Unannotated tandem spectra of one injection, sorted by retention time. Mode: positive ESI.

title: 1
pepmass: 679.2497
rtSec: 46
mz_values: [163.0703,305.2390,336.1719,337.1054,338.1147,339.1096,365.1361,366.1349,367.1463,504.2548]
intensity_values: [0.040,0.033,0.039,0.438,0.041,0.044,1.000,0.213,0.051,0.035]

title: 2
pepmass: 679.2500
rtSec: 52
mz_values: [184.8819,243.0995,336.7368,336.8791,337.1046,338.1082,365.1354,366.1401,367.1403,645.1422]
intensity_values: [0.033,0.045,0.035,0.033,0.382,0.141,1.000,0.152,0.077,0.033]

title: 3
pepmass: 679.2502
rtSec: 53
mz_values: [337.1032,338.1082,365.1356,366.1403,367.1436,528.0892]
intensity_values: [0.303,0.103,1.000,0.153,0.039,0.038]

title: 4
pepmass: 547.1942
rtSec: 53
mz_values: [195.0538,205.0937,233.0786,234.1385,312.0064,336.6639,337.1042,338.1085,339.1148,532.1810]
intensity_values: [0.042,0.049,0.133,0.042,0.043,0.049,1.000,0.314,0.042,0.043]

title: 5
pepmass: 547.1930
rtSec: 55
mz_values: [229.1015,232.0536,233.0802,233.1480,234.0908,312.2593,337.1041,338.1088,345.0756,350.0674]
intensity_values: [0.045,0.042,0.194,0.036,0.048,0.038,1.000,0.230,0.036,0.039]

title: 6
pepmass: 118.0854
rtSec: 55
mz_values: [89.0565,111.0966,118.0850]
intensity_values: [0.147,0.310,1.000]

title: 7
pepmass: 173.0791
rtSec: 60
mz_values: [94.0701,113.9623,114.0929,127.0706,130.0547,137.0945,155.1048,155.1276,157.0839,173.0794]
intensity_values: [0.509,0.554,0.902,0.589,0.643,0.554,1.000,0.581,0.857,0.929]

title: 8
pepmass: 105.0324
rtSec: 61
mz_values: [88.0744,105.0340]
intensity_values: [0.121,1.000]

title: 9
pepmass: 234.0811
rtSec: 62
mz_values: [85.0616,134.9721,137.0935,159.1017,173.0812,181.0879,190.1298,199.0930,200.1003,234.0847]
intensity_values: [0.286,0.308,0.286,0.269,0.300,0.273,0.269,0.436,0.273,1.000]

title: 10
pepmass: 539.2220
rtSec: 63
mz_values: [84.8711,149.0605,223.0926,225.1090,293.0346,311.2556,321.0565,337.1047,338.1103,365.1347]
intensity_values: [0.091,0.085,0.148,0.211,0.085,0.103,0.085,1.000,0.395,0.217]

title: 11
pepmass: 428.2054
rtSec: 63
mz_values: [88.1136,114.0905,149.0607,183.1039,188.0742,211.0925,261.1143,267.1198,291.0338,350.1568]
intensity_values: [0.300,1.000,0.279,0.329,0.267,0.304,0.258,0.288,0.267,0.258]

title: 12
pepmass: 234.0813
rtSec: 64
mz_values: [113.0605,114.0939,133.1745,155.1128,199.0918,201.1108,212.0524,217.0400,224.0122,234.0792]
intensity_values: [0.673,0.616,0.702,0.673,0.856,0.596,0.568,0.606,0.673,1.000]

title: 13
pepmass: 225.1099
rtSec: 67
mz_values: [114.0911,137.1307,149.0604,179.0659,204.9657,205.0824,206.0914,207.1135,207.1407,225.1107]
intensity_values: [0.343,0.215,0.379,0.245,0.206,0.221,0.251,0.221,0.269,1.000]

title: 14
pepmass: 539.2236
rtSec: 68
mz_values: [211.0925,223.0929,225.1105,283.0154,337.1039,338.1074,353.1553,366.1514,383.1683,479.2715]
intensity_values: [0.087,0.101,0.275,0.078,1.000,0.282,0.084,0.092,0.079,0.080]

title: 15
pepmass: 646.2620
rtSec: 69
mz_values: [149.0022,149.0587,150.0637,315.1245,316.1211,332.1490,337.1040,345.1273,349.0380,585.1309]
intensity_values: [0.157,1.000,0.152,0.607,0.289,0.496,0.904,0.172,0.152,0.187]

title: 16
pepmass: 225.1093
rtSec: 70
mz_values: [99.0430,102.0648,105.0342,107.0793,119.0493,139.0766,147.0818,153.0524,160.9752,225.1090]
intensity_values: [0.401,0.377,0.341,0.455,0.365,0.497,0.395,0.371,0.377,1.000]

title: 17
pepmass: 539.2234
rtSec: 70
mz_values: [96.0451,98.0661,225.1111,233.0686,270.7970,337.1024,338.1093,339.1143,365.1318,366.1355]
intensity_values: [0.107,0.114,0.180,0.119,0.107,1.000,0.202,0.178,0.306,0.123]

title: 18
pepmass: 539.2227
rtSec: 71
mz_values: [149.0556,225.1099,237.1718,313.3317,337.1047,338.1082,339.1034,341.0331,341.0661,454.1095]
intensity_values: [0.083,0.415,0.112,0.093,1.000,0.227,0.087,0.083,0.075,0.083]

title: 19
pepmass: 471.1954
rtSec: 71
mz_values: [163.0754,219.1566,224.0866,255.0724,261.1133,265.1417,337.0508,337.1058,357.1508,377.0954]
intensity_values: [0.520,0.333,0.400,0.284,0.302,0.271,0.316,1.000,0.347,0.289]

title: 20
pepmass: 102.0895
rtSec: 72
mz_values: [81.5182,88.0222,90.5223,99.5275,100.0386,102.0908]
intensity_values: [0.695,0.644,0.585,1.000,0.627,1.000]

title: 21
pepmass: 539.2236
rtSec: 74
mz_values: [83.9342,112.0878,225.0727,225.1126,265.0835,337.1074,338.1069,365.1365,390.1377,453.0131]
intensity_values: [0.115,0.115,0.161,0.329,0.107,1.000,0.337,0.156,0.105,0.112]

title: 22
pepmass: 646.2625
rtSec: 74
mz_values: [137.8463,149.0589,162.9866,246.0142,315.1211,315.1606,333.2009,337.1020,363.9753,373.1377]
intensity_values: [0.124,1.000,0.124,0.131,0.384,0.131,0.126,0.332,0.128,0.129]

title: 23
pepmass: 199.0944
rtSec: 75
mz_values: [83.0459,93.0664,149.0239,153.0931,170.0867,173.0863,183.1023,183.1332,188.0877,199.0960]
intensity_values: [0.343,0.514,0.504,0.310,0.296,0.296,0.352,0.343,0.338,1.000]

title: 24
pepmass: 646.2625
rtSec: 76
mz_values: [149.0593,229.1015,315.1255,316.1318,323.1468,331.1790,333.1521,337.1058,423.0381,431.1019]
intensity_values: [1.000,0.157,0.520,0.174,0.177,0.152,0.150,0.510,0.167,0.213]

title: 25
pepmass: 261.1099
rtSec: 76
mz_values: [112.9755,125.0952,132.1076,143.1054,149.0963,165.0894,183.1063,203.1285,243.0486,261.1096]
intensity_values: [0.224,0.260,0.200,0.353,0.192,0.189,0.213,0.189,0.240,1.000]

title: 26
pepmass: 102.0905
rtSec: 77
mz_values: [79.0165,84.9596,88.0222,97.0294,102.0919]
intensity_values: [0.423,0.307,1.000,0.913,0.832]

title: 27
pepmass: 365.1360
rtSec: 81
mz_values: [105.0383,132.0985,167.0685,183.0960,212.0264,234.0809,243.1017,285.0591,287.0190,365.1373]
intensity_values: [0.132,0.126,0.099,0.207,0.126,0.099,0.112,0.103,0.116,1.000]

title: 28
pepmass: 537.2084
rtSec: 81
mz_values: [190.2231,223.0901,225.1097,238.0298,252.1821,268.0791,337.1057,338.1076,339.1087,365.1364]
intensity_values: [0.096,0.111,0.285,0.090,0.088,0.093,1.000,0.123,0.093,0.230]

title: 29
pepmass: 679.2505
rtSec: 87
mz_values: [198.9768,256.0829,337.1051,338.1076,365.1358,366.1409,367.1437,450.0774,471.4705,501.1572]
intensity_values: [0.038,0.047,0.575,0.117,1.000,0.228,0.082,0.044,0.040,0.046]

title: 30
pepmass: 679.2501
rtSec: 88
mz_values: [201.0459,282.1498,297.0052,337.1045,338.1085,346.3543,365.1361,366.1410,367.1463,367.2057]
intensity_values: [0.042,0.043,0.042,0.437,0.110,0.049,1.000,0.344,0.070,0.059]

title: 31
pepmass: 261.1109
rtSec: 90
mz_values: [125.0969,130.0525,143.1083,171.0811,207.0713,217.0692,225.1054,242.1291,244.1128,261.1107]
intensity_values: [0.197,0.200,0.284,0.210,0.219,0.248,0.216,0.223,0.200,1.000]

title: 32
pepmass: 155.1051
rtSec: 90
mz_values: [91.0561,95.0840,97.0626,97.1019,109.0643,109.1005,137.0938,139.0696,145.0134,155.1083]
intensity_values: [0.628,0.704,0.581,0.638,0.571,0.533,0.952,0.704,0.609,1.000]

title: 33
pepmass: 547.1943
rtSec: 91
mz_values: [133.0460,198.0805,233.0754,234.1233,245.0859,335.1448,337.1051,338.1074,339.1098,365.1386]
intensity_values: [0.054,0.050,0.166,0.060,0.057,0.050,1.000,0.147,0.103,0.097]

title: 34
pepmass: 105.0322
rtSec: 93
mz_values: [86.7659,102.5372,105.0332]
intensity_values: [0.020,0.195,1.000]

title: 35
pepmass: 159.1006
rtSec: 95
mz_values: [85.9697,95.0870,97.0627,97.9637,123.0817,125.0040,141.0910,141.9560,142.0928,159.0991]
intensity_values: [0.147,0.133,0.409,0.198,0.276,0.143,1.000,0.213,0.170,0.250]

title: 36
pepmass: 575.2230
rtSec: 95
mz_values: [137.0585,226.0786,227.1618,235.0701,255.0722,261.1072,337.1027,365.1367,366.1377,467.1552]
intensity_values: [0.147,0.136,0.149,0.136,0.149,0.382,1.000,0.916,0.216,0.149]

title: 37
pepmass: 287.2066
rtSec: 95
mz_values: [75.0648,85.0982,103.0532,105.0647,136.0805,160.8768,171.0862,182.1535,229.0021,287.2060]
intensity_values: [0.349,0.317,0.328,0.333,0.323,0.339,0.370,0.476,0.328,1.000]

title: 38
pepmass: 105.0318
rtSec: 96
mz_values: [95.0509,105.0329]
intensity_values: [0.504,1.000]

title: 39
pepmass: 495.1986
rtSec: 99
mz_values: [185.0785,197.0811,225.1078,284.1602,295.3530,299.0938,317.1141,337.1053,337.1712,338.1124]
intensity_values: [0.125,0.131,0.123,0.166,0.101,0.098,0.117,1.000,0.134,0.314]

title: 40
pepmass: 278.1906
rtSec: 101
mz_values: [91.0562,93.0684,105.0342,132.1007,155.0855,179.1031,223.1324,233.1307,255.0786,278.1913]
intensity_values: [0.223,0.249,0.279,0.264,0.227,0.316,0.361,0.364,0.275,1.000]

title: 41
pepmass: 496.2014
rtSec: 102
mz_values: [133.0479,141.1072,167.0980,185.0804,202.0846,227.0926,257.0860,337.1049,337.1714,338.1109]
intensity_values: [0.061,0.056,0.059,0.163,0.070,0.141,0.063,1.000,0.062,0.252]

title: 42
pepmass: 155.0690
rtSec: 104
mz_values: [95.0494,95.0813,109.0986,111.0429,129.0526,137.0573,137.0959,139.0744,142.0344,155.0724]
intensity_values: [0.648,1.000,0.843,0.991,0.593,0.852,0.926,0.787,0.583,0.769]

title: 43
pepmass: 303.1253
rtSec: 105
mz_values: [107.9451,113.0622,116.0729,123.0780,137.0592,206.8541,215.0645,225.1443,269.1803,295.1277]
intensity_values: [0.179,0.209,0.193,0.190,1.000,0.223,0.198,0.182,0.198,0.190]

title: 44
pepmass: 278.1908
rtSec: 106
mz_values: [87.0514,91.0638,97.0667,105.0322,117.0537,178.0768,183.1024,204.0930,221.1947,278.1941]
intensity_values: [0.311,0.315,0.297,0.419,0.329,0.311,0.333,0.297,0.311,1.000]

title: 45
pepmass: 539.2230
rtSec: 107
mz_values: [169.0488,225.1104,227.1291,229.0625,267.0828,285.1228,337.1057,338.1098,365.1408,414.6782]
intensity_values: [0.069,0.136,0.063,0.066,0.065,0.066,1.000,0.146,0.076,0.065]

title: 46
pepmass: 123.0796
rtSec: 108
mz_values: [79.0130,88.0185,89.0228,97.0275,98.0268,100.0326,105.0302,105.0709,111.0359,123.0779]
intensity_values: [0.124,0.455,0.223,1.000,0.372,0.397,0.380,0.521,0.669,0.793]

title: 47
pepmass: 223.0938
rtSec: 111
mz_values: [106.0634,141.0904,149.0942,155.1076,161.0986,166.0843,180.0405,207.1140,207.1389,223.0952]
intensity_values: [0.228,0.224,0.254,0.268,0.243,0.257,0.232,0.243,0.246,1.000]

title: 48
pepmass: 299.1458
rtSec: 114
mz_values: [112.0898,157.0945,166.0946,167.1047,186.0784,195.0981,199.0936,270.0743,297.1344,299.1458]
intensity_values: [0.648,0.657,0.713,0.694,0.722,0.676,1.000,0.685,0.898,0.824]

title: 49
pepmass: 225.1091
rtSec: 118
mz_values: [113.0769,121.1055,127.1087,150.0230,165.0910,167.0747,199.1001,204.0559,207.1312,225.1098]
intensity_values: [0.123,0.111,0.104,0.114,0.150,0.109,0.112,0.112,0.147,1.000]

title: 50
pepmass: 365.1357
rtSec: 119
mz_values: [114.0981,148.0863,167.0717,174.9718,187.0587,206.0856,228.0956,255.0532,363.2095,365.1377]
intensity_values: [0.086,0.078,0.234,0.076,0.077,0.076,0.129,0.084,0.087,1.000]

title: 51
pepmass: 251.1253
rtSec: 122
mz_values: [79.1031,86.0969,109.0631,118.0818,151.1060,180.1048,204.0390,213.1335,229.0805,251.1245]
intensity_values: [0.088,0.083,0.095,0.089,0.086,0.086,0.104,0.106,0.087,1.000]

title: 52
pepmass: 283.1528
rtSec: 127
mz_values: [133.0849,134.0683,161.0962,193.0407,223.0931,229.1135,231.1026,265.1428,270.0908,283.1499]
intensity_values: [0.232,0.103,0.100,0.102,0.113,0.106,0.115,0.192,0.126,1.000]

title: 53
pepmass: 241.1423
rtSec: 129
mz_values: [95.0502,99.0443,109.0655,149.0954,181.0859,205.1196,223.1296,225.1091,225.1538,241.1442]
intensity_values: [0.444,0.791,0.565,0.531,0.665,0.510,0.594,0.343,0.368,1.000]

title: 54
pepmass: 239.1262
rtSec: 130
mz_values: [99.0409,105.0315,117.0915,153.0868,163.0745,165.0536,181.0841,221.1177,221.1536,239.1281]
intensity_values: [0.411,0.662,0.418,0.449,0.666,0.338,0.403,0.346,0.475,1.000]

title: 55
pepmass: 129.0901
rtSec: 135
mz_values: [83.0514,83.0847,110.0619,111.0464,111.0797]
intensity_values: [0.568,0.916,0.610,0.453,1.000]

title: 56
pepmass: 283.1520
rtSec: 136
mz_values: [127.0822,133.0849,207.0974,209.1205,247.1324,265.1420,266.1474,267.1266,281.1555,283.1531]
intensity_values: [0.121,0.125,0.113,0.182,0.166,0.251,0.141,0.149,0.141,1.000]

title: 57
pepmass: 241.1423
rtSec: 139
mz_values: [121.1021,135.0783,139.0742,143.1059,149.0944,164.0795,189.1264,223.0930,223.1323,241.1406]
intensity_values: [0.225,0.227,0.259,0.341,0.220,0.231,0.214,0.227,0.233,1.000]

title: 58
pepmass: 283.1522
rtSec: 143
mz_values: [99.0432,112.0851,124.0856,127.0750,143.0799,177.1637,265.1067,265.1433,266.1426,283.1527]
intensity_values: [0.182,0.221,0.161,0.150,0.184,0.184,0.214,0.231,0.150,1.000]

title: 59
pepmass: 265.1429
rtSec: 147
mz_values: [108.0999,161.0950,167.1030,193.0910,211.1340,227.0811,229.1470,231.1382,247.1326,265.1455]
intensity_values: [0.154,0.207,0.182,0.222,0.292,0.168,0.349,0.166,0.156,1.000]

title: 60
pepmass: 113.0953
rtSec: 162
mz_values: [83.0369,95.0836,96.0840,113.0956]
intensity_values: [0.163,0.452,0.217,1.000]

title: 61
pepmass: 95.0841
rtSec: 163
mz_values: [94.8869,95.0153,95.0487,95.0835,95.1258]
intensity_values: [0.397,0.244,0.282,1.000,0.068]

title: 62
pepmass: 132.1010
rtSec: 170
mz_values: [86.0948,87.1014,105.0750,132.1012]
intensity_values: [0.585,0.147,0.141,1.000]

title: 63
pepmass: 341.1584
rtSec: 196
mz_values: [105.0320,132.1015,163.0751,165.0889,169.0493,170.0569,181.0490,289.1765,323.2169,341.1554]
intensity_values: [0.340,0.244,1.000,0.129,0.253,0.187,0.375,0.179,0.123,0.304]

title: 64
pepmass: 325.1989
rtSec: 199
mz_values: [93.0678,114.0903,118.0870,123.0772,167.1121,222.0807,289.1832,291.1953,309.2291,325.2015]
intensity_values: [0.110,0.110,0.102,0.096,0.122,0.147,0.110,0.117,0.158,1.000]

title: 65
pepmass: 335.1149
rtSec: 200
mz_values: [105.0327,149.0580,150.0641,160.9925,178.9991,215.0200,227.0570,230.0695,285.0632,301.1640]
intensity_values: [0.258,0.241,0.153,0.146,0.247,0.131,0.098,1.000,0.174,0.096]

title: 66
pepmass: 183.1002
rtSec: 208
mz_values: [119.0839,123.0428,136.0804,160.0638,161.1042,165.0893,165.1280,173.0548,180.0672,183.1011]
intensity_values: [0.357,0.295,0.268,0.203,0.228,0.283,0.320,0.206,0.206,1.000]

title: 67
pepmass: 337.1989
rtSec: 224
mz_values: [171.1174,191.1067,209.1157,301.1909,303.2000,316.1243,317.1714,321.1791,335.1855,337.1989]
intensity_values: [0.053,0.044,0.058,0.068,0.060,0.042,0.051,0.051,0.102,1.000]

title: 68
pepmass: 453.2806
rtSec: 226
mz_values: [166.0910,233.1479,245.1324,261.1380,393.2255,433.2561,435.2741,436.2741,451.2639,453.2820]
intensity_values: [0.065,0.092,0.062,0.060,0.062,0.066,0.082,0.068,0.970,1.000]

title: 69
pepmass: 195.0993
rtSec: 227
mz_values: [97.9894,114.1407,121.1013,125.0588,160.0787,163.0260,166.0897,168.1377,179.1112,195.0999]
intensity_values: [0.102,0.079,0.085,0.086,0.088,0.108,0.108,0.102,0.117,1.000]

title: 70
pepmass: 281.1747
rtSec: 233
mz_values: [99.0432,105.0715,109.0901,111.0840,149.1332,245.1526,262.1597,263.1256,263.1627,281.1759]
intensity_values: [0.367,0.348,0.362,0.390,0.357,0.405,0.352,0.457,0.781,1.000]

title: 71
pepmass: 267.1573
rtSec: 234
mz_values: [107.0850,125.0931,139.0791,152.0777,155.1070,161.0950,173.1038,207.1286,231.0978,267.1574]
intensity_values: [0.133,0.170,0.109,0.116,0.176,0.124,0.144,0.110,0.113,1.000]

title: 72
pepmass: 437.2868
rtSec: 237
mz_values: [125.0944,165.0906,211.1311,213.1335,217.1420,249.1136,435.1958,435.2370,435.2665,437.2880]
intensity_values: [0.104,0.082,0.088,0.084,0.155,0.094,0.115,0.668,0.299,1.000]

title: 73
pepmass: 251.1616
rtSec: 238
mz_values: [85.0634,116.0707,135.0795,149.0919,153.0745,157.1021,164.1051,165.0306,235.1860,251.1629]
intensity_values: [0.145,0.085,0.085,0.088,0.085,0.077,0.079,0.079,0.087,1.000]

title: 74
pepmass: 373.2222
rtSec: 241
mz_values: [99.0417,101.0650,125.0965,149.0586,195.0996,197.0800,207.1398,337.2062,355.2136,373.2238]
intensity_values: [0.608,0.492,0.409,0.651,0.369,0.326,0.369,0.329,0.389,1.000]

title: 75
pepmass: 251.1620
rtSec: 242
mz_values: [109.0610,133.1006,166.0843,173.1333,193.1152,209.1530,222.0941,233.1487,244.1033,251.1619]
intensity_values: [0.248,0.316,0.203,0.301,0.224,0.224,0.209,0.399,0.221,1.000]

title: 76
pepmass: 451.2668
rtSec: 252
mz_values: [227.1273,228.1309,251.1284,309.1689,335.1838,414.2226,431.2606,434.2503,449.2495,451.2678]
intensity_values: [0.220,0.170,0.121,0.112,0.104,0.213,0.111,0.162,0.250,1.000]

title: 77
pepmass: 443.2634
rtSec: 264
mz_values: [99.0430,151.1124,165.0892,233.0775,249.1483,255.1233,409.2546,410.2606,423.2721,441.2470]
intensity_values: [0.679,0.521,0.583,0.942,0.729,0.504,0.725,0.571,0.525,1.000]

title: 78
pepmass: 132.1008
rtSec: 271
mz_values: [85.8887,86.0952,113.9644,119.0320,132.1015]
intensity_values: [0.235,0.723,0.405,0.166,1.000]

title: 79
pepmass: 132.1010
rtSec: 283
mz_values: [86.0948,91.0522,104.0666,113.9600,115.0704,132.1002]
intensity_values: [0.397,0.094,0.108,0.100,0.135,1.000]

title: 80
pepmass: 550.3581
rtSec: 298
mz_values: [143.1036,171.1034,227.1285,245.1344,337.1048,373.2265,387.2328,515.3243,533.3259,547.3622]
intensity_values: [0.397,0.417,0.930,0.355,0.869,0.432,0.506,0.380,0.447,1.000]

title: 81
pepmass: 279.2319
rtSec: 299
mz_values: [109.0984,117.0688,125.0567,127.1083,135.1190,163.0745,181.1248,233.1304,261.2215,279.2332]
intensity_values: [0.471,0.404,0.356,0.426,0.333,0.419,0.322,0.682,0.526,1.000]

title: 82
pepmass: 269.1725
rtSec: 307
mz_values: [97.0607,99.0429,121.1011,137.0957,211.0962,233.1989,251.1704,251.2018,253.1835,269.1738]
intensity_values: [0.209,0.113,0.115,0.168,0.112,0.110,0.123,0.203,0.117,1.000]

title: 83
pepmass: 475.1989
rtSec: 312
mz_values: [89.0566,117.0888,149.0229,149.0591,150.0613,163.0761,165.0814,193.0852,473.2817,475.2046]
intensity_values: [0.294,0.540,0.584,0.487,0.237,1.000,0.235,0.244,0.492,0.905]

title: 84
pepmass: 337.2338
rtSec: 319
mz_values: [123.1153,149.0602,165.0760,165.0897,211.1730,279.1049,280.1996,319.2882,335.2181,337.2323]
intensity_values: [0.206,0.179,0.139,0.141,0.157,0.169,0.175,0.238,0.653,1.000]

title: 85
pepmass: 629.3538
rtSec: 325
mz_values: [149.0579,171.1011,227.1297,318.2986,337.1025,427.2344,591.3550,611.3441,626.3289,627.3519]
intensity_values: [0.673,0.805,1.000,0.897,0.968,0.373,0.458,0.544,0.421,0.496]

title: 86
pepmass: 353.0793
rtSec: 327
mz_values: [103.0775,111.0463,127.0729,163.1451,167.1049,171.1097,175.1318,253.1457,279.2259,353.0773]
intensity_values: [0.332,0.223,0.211,0.196,0.288,0.199,0.264,0.214,0.326,1.000]

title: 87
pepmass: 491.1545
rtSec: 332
mz_values: [105.0324,149.0590,160.9913,179.0017,197.0109,334.0973,335.0984,371.0811,475.1051,489.3251]
intensity_values: [0.227,0.301,0.078,0.040,0.070,1.000,0.131,0.046,0.120,0.041]

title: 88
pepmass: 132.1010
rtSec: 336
mz_values: [86.0950,87.0968,92.9475,122.8596,126.9585,132.1014]
intensity_values: [0.385,0.163,0.040,0.085,0.113,1.000]

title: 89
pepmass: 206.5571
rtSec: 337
mz_values: [98.9757,105.0313,107.0773,122.1052,145.0709,175.0850,195.0496,200.1141,204.0532,204.1213]
intensity_values: [0.286,1.000,0.286,0.316,0.230,0.291,0.735,0.235,0.286,0.311]

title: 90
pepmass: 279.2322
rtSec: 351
mz_values: [95.0856,109.0999,118.0731,123.1161,184.0729,210.1663,220.1581,244.2130,260.1996,279.2302]
intensity_values: [0.257,0.239,0.131,0.119,0.173,0.122,0.114,0.137,0.156,1.000]

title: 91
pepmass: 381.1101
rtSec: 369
mz_values: [93.0703,175.1428,184.0729,191.1370,199.1282,264.2134,282.2901,322.3120,362.2640,381.1104]
intensity_values: [0.142,0.138,0.255,0.149,0.142,0.151,0.165,0.316,0.157,1.000]

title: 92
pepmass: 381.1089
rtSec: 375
mz_values: [99.0448,177.1608,195.1180,247.0656,345.3076,362.2992,365.2635,372.1891,379.3136,381.1084]
intensity_values: [0.265,0.294,0.243,0.243,0.261,0.287,0.283,0.250,0.239,1.000]

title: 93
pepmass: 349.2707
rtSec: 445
mz_values: [85.1000,98.9860,151.0940,173.1150,239.2328,307.7093,313.2797,331.2853,333.3008,349.2706]
intensity_values: [0.038,0.068,0.154,0.069,0.036,0.037,0.053,0.039,0.175,1.000]

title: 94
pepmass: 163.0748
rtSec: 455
mz_values: [91.0561,96.0781,105.0321,106.0356,122.9610,123.0448,163.0769]
intensity_values: [0.328,0.158,0.437,0.247,0.215,0.206,1.000]

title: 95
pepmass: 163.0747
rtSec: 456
mz_values: [105.0339,105.0667,106.0379,113.0388,118.9624,122.0698,163.0723]
intensity_values: [0.338,0.284,0.328,0.113,0.211,0.255,1.000]

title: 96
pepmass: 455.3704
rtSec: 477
mz_values: [95.0845,107.0824,109.1036,123.1123,125.0980,137.1318,377.3225,395.3273,437.3387,455.3688]
intensity_values: [0.120,0.114,0.107,0.162,0.130,0.211,0.174,0.160,0.108,1.000]

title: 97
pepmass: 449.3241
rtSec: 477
mz_values: [89.0414,113.1318,121.0988,191.8134,221.2239,289.2961,291.0502,383.3351,447.2913,449.3241]
intensity_values: [0.112,0.104,0.102,0.099,0.110,0.102,0.102,0.102,0.170,1.000]

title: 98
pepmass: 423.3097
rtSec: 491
mz_values: [137.1354,162.9778,180.9874,237.0539,259.2162,367.1922,377.3324,380.3914,391.2338,423.3105]
intensity_values: [0.041,0.075,0.115,0.047,0.043,0.052,0.041,0.070,0.046,1.000]

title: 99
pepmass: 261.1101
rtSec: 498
mz_values: [109.1027,119.0884,123.0803,139.0697,207.1515,225.1459,227.1741,245.1171,258.2028,261.1103]
intensity_values: [0.111,0.086,0.089,0.072,0.104,0.091,0.092,0.077,0.113,1.000]

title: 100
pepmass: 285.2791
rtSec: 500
mz_values: [99.1142,111.0820,167.1443,171.1384,173.1571,181.1682,191.1702,210.8818,267.1556,285.2812]
intensity_values: [0.281,0.307,0.481,0.439,0.291,0.444,0.307,0.286,0.270,1.000]

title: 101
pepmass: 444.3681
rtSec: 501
mz_values: [95.0817,109.1018,125.0582,143.0676,315.0969,409.3327,427.3456,428.3484,442.3742,444.3722]
intensity_values: [0.445,0.433,0.859,1.000,0.695,0.609,0.863,0.414,0.422,0.383]

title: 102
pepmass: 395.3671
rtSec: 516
mz_values: [97.0998,121.0984,133.0998,145.1008,158.0976,159.1167,173.1298,199.1527,377.3315,395.3655]
intensity_values: [0.140,0.181,0.177,0.116,0.123,0.176,0.118,0.143,0.112,1.000]

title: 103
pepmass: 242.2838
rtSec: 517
mz_values: [80.9470,93.1257,148.9728,167.1721,174.1836,176.8698,179.1427,182.0947,207.1367,242.2851]
intensity_values: [0.145,0.015,0.181,0.168,0.127,0.145,0.148,0.125,0.099,1.000]

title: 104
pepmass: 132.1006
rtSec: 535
mz_values: [86.0946,87.0958,116.9718,132.1001]
intensity_values: [0.244,0.126,0.064,1.000]

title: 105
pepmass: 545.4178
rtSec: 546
mz_values: [109.0986,135.1179,261.1466,262.1494,337.1028,338.1071,363.1717,479.3682,480.3685,545.4191]
intensity_values: [0.075,0.125,0.708,0.313,0.303,0.140,0.144,0.365,0.081,1.000]

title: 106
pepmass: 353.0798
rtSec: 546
mz_values: [111.0759,151.0959,171.8102,213.1310,245.1859,250.7451,308.1602,351.2134,351.2515,353.0799]
intensity_values: [0.155,0.268,0.171,0.171,0.192,0.182,0.182,1.000,0.240,0.353]

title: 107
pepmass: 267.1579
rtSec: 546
mz_values: [117.0904,135.0809,141.0956,185.1148,191.1072,209.1364,210.1264,249.1484,251.1639,267.1573]
intensity_values: [0.084,0.070,0.088,0.084,0.074,0.093,0.058,0.088,0.075,1.000]

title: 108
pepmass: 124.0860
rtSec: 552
mz_values: [94.9629,107.0586,124.0859]
intensity_values: [0.026,0.029,1.000]

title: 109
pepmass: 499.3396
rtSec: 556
mz_values: [97.0637,109.0653,153.0894,215.0998,283.2596,320.3054,337.1056,483.3579,497.4147,499.3438]
intensity_values: [0.111,0.105,0.094,0.097,0.106,0.099,0.112,0.111,0.164,1.000]

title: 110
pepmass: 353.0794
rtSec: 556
mz_values: [111.0799,172.0524,203.1314,216.9229,293.1639,294.1790,315.1958,334.3266,351.2152,353.0796]
intensity_values: [0.213,0.230,0.226,0.182,0.196,0.196,0.179,0.196,1.000,0.304]

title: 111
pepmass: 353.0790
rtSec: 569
mz_values: [90.9783,115.1302,226.9487,301.7825,307.2458,320.1912,351.1179,351.1740,351.2167,353.0828]
intensity_values: [0.184,0.235,0.169,0.184,0.196,0.166,0.169,0.217,1.000,0.476]

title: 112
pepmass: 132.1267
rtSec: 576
mz_values: [86.1113,87.1146,132.1266]
intensity_values: [0.562,0.121,1.000]

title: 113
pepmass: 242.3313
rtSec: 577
mz_values: [83.1019,85.1166,107.9907,125.9637,129.8578,162.1308,174.9768,176.1029,201.1384,226.2630]
intensity_values: [0.699,0.959,0.918,1.000,0.644,0.644,0.863,0.781,0.726,0.699]

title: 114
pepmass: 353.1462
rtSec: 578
mz_values: [89.0755,90.9958,124.1095,132.1283,158.9968,226.9994,294.2012,351.1979,351.2840,353.1423]
intensity_values: [0.137,0.105,0.106,0.113,0.144,0.110,0.103,0.100,1.000,0.203]

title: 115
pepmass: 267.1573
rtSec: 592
mz_values: [107.9636,119.1013,207.0999,208.0851,213.1131,223.1145,250.1280,251.1917,251.9768,267.1559]
intensity_values: [0.276,0.403,0.321,0.232,0.276,0.337,0.298,0.282,0.254,1.000]

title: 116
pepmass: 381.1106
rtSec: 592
mz_values: [87.0476,175.9479,193.0048,244.9427,308.1002,339.2036,363.2813,379.1864,379.2473,381.1111]
intensity_values: [0.450,0.350,0.300,0.339,0.306,0.433,0.317,0.306,0.339,1.000]

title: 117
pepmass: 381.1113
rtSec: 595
mz_values: [99.0883,106.9537,149.0577,151.1424,243.9332,296.1455,313.0989,363.3096,379.1897,379.2266]
intensity_values: [0.582,0.564,0.591,0.573,0.555,0.536,0.618,0.518,1.000,0.646]

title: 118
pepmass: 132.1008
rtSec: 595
mz_values: [86.0943,87.0957,110.0117,112.0160,115.9592,132.1009]
intensity_values: [0.868,0.213,0.276,0.287,0.136,1.000]

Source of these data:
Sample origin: Homo sapiens
Mass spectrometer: maXis
Preparation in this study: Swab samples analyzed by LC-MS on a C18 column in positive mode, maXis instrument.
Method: C18 column, positive mode, maXis
Material: skin swab, nose
Data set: Surferbiome London
